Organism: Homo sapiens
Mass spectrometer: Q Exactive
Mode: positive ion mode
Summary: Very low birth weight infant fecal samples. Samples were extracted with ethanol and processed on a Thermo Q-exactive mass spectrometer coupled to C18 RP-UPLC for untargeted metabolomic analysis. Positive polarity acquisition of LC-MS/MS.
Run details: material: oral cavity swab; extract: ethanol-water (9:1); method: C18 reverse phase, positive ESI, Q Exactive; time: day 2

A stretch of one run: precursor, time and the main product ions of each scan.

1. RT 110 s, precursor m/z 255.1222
MAJOR, above 30% of base peak: m/z 99.044 125.060 219.102 237.112 255.121
MODERATE, 10-30%: m/z 107.086 109.065 111.081 135.081 139.075 149.096 150.091 153.091 168.102 170.097 177.091 191.107 209.118

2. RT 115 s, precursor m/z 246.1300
MAJOR, above 30% of base peak: m/z 169.086 183.102 229.107
MODERATE, 10-30%: m/z 99.044 165.091 170.089 211.097 211.132
MINOR, below 10%: m/z 109.065 123.081 125.096 141.091 153.091 184.105 189.091 193.086 193.122 230.111

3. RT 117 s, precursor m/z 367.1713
MAJOR, above 30% of base peak: m/z 367.176
MINOR, below 10%: m/z 70.065 93.070 95.049 99.044 107.086 109.065 112.087 125.096 153.091 189.112 195.102 211.094 234.124 265.141 307.152 349.164 349.200

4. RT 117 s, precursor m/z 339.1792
MAJOR, above 30% of base peak: m/z 339.179
MINOR, below 10%: m/z 70.065 93.070 95.049 99.044 109.065 123.080 125.096 135.081 149.096 153.091 167.070 184.073 205.086 207.102 249.147 321.132 321.169

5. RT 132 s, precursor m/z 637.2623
MAJOR, above 30% of base peak: m/z 123.044 154.123 172.133 293.138
MODERATE, 10-30%: m/z 109.101 137.096 151.039 163.039 197.129 215.139 247.133 275.128 294.141 303.086 445.186
MINOR, below 10%: m/z 173.137 181.050 285.076

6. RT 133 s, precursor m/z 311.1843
MAJOR, above 30% of base peak: m/z 71.049 93.070 95.049 95.086 99.044 107.086 109.065 123.080 125.060 125.096 149.060 153.091 165.091 209.117 210.112 275.164 293.174 311.182

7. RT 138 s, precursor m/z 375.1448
MAJOR, above 30% of base peak: m/z 71.049 73.029 95.049 99.044 107.086 109.065 123.080 125.060 125.096 127.075 135.080 137.060 143.107 153.091 161.060 209.117 253.086 285.112

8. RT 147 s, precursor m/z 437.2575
MAJOR, above 30% of base peak: m/z 437.256
MINOR, below 10%: m/z 67.055 81.070 93.070 95.049 95.086 99.044 107.085 109.065 109.101 123.080 125.096 133.101 135.081 167.070 227.128 245.138 403.195

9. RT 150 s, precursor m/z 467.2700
MAJOR, above 30% of base peak: m/z 467.265
MODERATE, 10-30%: m/z 125.096 351.177
MINOR, below 10%: m/z 81.070 93.070 97.101 99.044 107.086 123.080 137.060 151.075 153.091 165.090 206.118 227.128 245.138 251.126 449.257

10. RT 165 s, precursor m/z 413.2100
MAJOR, above 30% of base peak: m/z 413.215
MODERATE, 10-30%: m/z 99.044 125.096
MINOR, below 10%: m/z 71.049 93.070 95.049 95.085 97.065 107.086 109.065 109.101 111.080 123.080 127.112 153.091 183.102 209.117 211.094

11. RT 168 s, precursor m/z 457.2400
MAJOR, above 30% of base peak: m/z 81.070 83.086 93.070 95.049 95.086 97.101 99.044 107.086 109.065 111.080 121.101 123.081 125.096 135.080 149.096 167.107 227.127 457.241

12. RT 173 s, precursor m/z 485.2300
MAJOR, above 30% of base peak: m/z 485.234
MODERATE, 10-30%: m/z 81.070 93.070 95.049 95.086 99.044 107.086 109.065 123.080 125.096 137.060 165.091 183.102 423.235 439.231
MINOR, below 10%: m/z 127.076 149.096 153.091

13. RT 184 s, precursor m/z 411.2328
MAJOR, above 30% of base peak: m/z 59.050 71.049 81.070 93.070 95.086 99.044 107.086 109.065 109.101 121.101 123.080 125.096 127.112 149.096 163.112 411.237
MODERATE, 10-30%: m/z 85.065 155.107

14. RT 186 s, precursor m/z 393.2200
MAJOR, above 30% of base peak: m/z 393.223
MODERATE, 10-30%: m/z 71.049 81.070 83.086 93.070 95.086 99.044 99.080 107.085 109.065 111.080 123.080 125.096 127.112 149.096 175.096 213.112 233.115

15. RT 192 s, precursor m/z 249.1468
MAJOR, above 30% of base peak: m/z 249.146
MODERATE, 10-30%: m/z 67.055 81.070 93.070 95.086 105.070 107.085 109.101 119.086 121.065 121.101 131.086 133.101 135.081 145.101 163.112 191.107 231.138

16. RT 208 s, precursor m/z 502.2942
MAJOR, above 30% of base peak: m/z 81.070 93.070 95.049 95.086 97.065 99.044 107.086 109.101 111.081 121.101 123.080 125.096 135.117 149.096 163.112 227.128 241.143 467.261

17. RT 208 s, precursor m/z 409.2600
MAJOR, above 30% of base peak: m/z 69.070 89.060 95.086 99.044 125.096 195.123 409.257
MODERATE, 10-30%: m/z 71.086 81.070 83.086 93.070 97.101 99.080 107.086 109.065 109.101 111.117 123.081

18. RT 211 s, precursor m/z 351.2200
MAJOR, above 30% of base peak: m/z 67.055 71.086 81.070 85.065 93.070 95.086 99.044 99.081 107.086 109.101 119.085 121.101 123.081 125.096 133.101 193.122 291.193 333.205

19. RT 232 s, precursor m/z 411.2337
MAJOR, above 30% of base peak: m/z 93.070 411.233
MODERATE, 10-30%: m/z 71.086 81.070 85.065 95.086 99.044 99.081 107.086 109.101 121.101 123.080 125.096 193.122 205.122 209.117 223.133 375.254

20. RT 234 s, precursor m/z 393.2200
MAJOR, above 30% of base peak: m/z 393.225
MODERATE, 10-30%: m/z 69.070 71.086 81.070 93.070 95.086 99.044 99.081 107.086 109.065 109.101 119.086 121.101 123.042 123.080 125.096 127.112 149.060

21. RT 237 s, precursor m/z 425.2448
MAJOR, above 30% of base peak: m/z 57.070 71.086 81.070 83.086 93.070 95.086 99.044 99.081 107.086 109.101 121.101 125.096 127.112 133.101 181.122 223.133 265.252 425.246

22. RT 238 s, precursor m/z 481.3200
MAJOR, above 30% of base peak: m/z 481.321
MODERATE, 10-30%: m/z 81.070 93.070 95.086 97.065 99.044 99.081 107.086 109.065 109.101 121.101 123.081 125.096 127.112 133.101 147.117 153.091 183.102

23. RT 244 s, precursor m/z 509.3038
MAJOR, above 30% of base peak: m/z 509.304
MODERATE, 10-30%: m/z 81.070 93.070 95.086 107.086 109.065 109.101 119.086 121.101 123.080 125.096 127.112 133.101 147.117 163.112
MINOR, below 10%: m/z 99.044 99.080 265.178

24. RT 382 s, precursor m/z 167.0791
MAJOR, above 30% of base peak: m/z 87.044 124.087 167.080
MODERATE, 10-30%: m/z 125.082
MINOR, below 10%: m/z 84.045 125.071 125.091

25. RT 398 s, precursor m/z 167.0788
MAJOR, above 30% of base peak: m/z 87.044 124.087 167.079
MODERATE, 10-30%: m/z 125.082
MINOR, below 10%: m/z 88.047 125.071 125.091

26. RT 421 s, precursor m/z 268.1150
MAJOR, above 30% of base peak: m/z 87.044 90.977 101.060 172.097 186.112
MODERATE, 10-30%: m/z 158.964 187.116 268.115
MINOR, below 10%: m/z 73.029 98.984 132.987 173.101 194.079 208.094

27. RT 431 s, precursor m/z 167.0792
MAJOR, above 30% of base peak: m/z 87.044 124.087 167.079
MODERATE, 10-30%: m/z 125.082
MINOR, below 10%: m/z 84.045 88.047 109.076 125.071 125.091 148.087 149.082

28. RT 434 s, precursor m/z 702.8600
MAJOR, above 30% of base peak: m/z 90.977 158.964 226.952
MODERATE, 10-30%: m/z 362.927
MINOR, below 10%: m/z 59.050 430.915

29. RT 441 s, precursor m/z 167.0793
MAJOR, above 30% of base peak: m/z 87.044 124.087 167.080
MODERATE, 10-30%: m/z 125.082
MINOR, below 10%: m/z 84.045 88.047 109.076 125.071 125.091 149.083 150.066

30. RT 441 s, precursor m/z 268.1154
MAJOR, above 30% of base peak: m/z 87.044 90.977 101.060 172.097 186.113
MODERATE, 10-30%: m/z 158.964 268.116
MINOR, below 10%: m/z 73.029 98.984 102.063 132.988 173.101 187.116 194.079 208.095

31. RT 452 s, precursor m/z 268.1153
MAJOR, above 30% of base peak: m/z 87.044 90.977 101.060 172.097 186.113
MODERATE, 10-30%: m/z 158.964 187.116 268.116
MINOR, below 10%: m/z 86.060 98.984 102.063 132.987 173.101 194.079 208.095

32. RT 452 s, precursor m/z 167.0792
MAJOR, above 30% of base peak: m/z 87.044 124.087 167.079
MODERATE, 10-30%: m/z 125.071 125.082
MINOR, below 10%: m/z 84.044 88.048 109.076 125.090 148.087 150.067

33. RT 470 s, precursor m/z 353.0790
MAJOR, above 30% of base peak: m/z 230.140
MODERATE, 10-30%: m/z 124.087 148.087 231.143 248.901
MINOR, below 10%: m/z 90.977 192.911 232.929 257.712 266.913 300.280

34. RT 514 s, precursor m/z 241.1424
MAJOR, above 30% of base peak: m/z 99.044 105.033 107.085 241.141
MODERATE, 10-30%: m/z 93.070 95.049 97.065 106.037 109.065 123.081 125.096 163.075 163.112 164.079 165.092 181.086 205.123 223.133

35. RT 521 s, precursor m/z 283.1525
MAJOR, above 30% of base peak: m/z 99.044 265.142 283.151
MODERATE, 10-30%: m/z 89.060 95.049 95.086 109.102 163.075
MINOR, below 10%: m/z 57.070 69.070 71.050 81.070 85.065 93.070 109.065 137.096 183.102 247.133

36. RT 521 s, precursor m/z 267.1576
MAJOR, above 30% of base peak: m/z 267.157
MODERATE, 10-30%: m/z 99.044 209.117 249.149
MINOR, below 10%: m/z 59.050 95.086 107.085 109.064 119.085 121.101 123.080 125.060 149.096 167.107 189.127 191.106 207.138 231.138
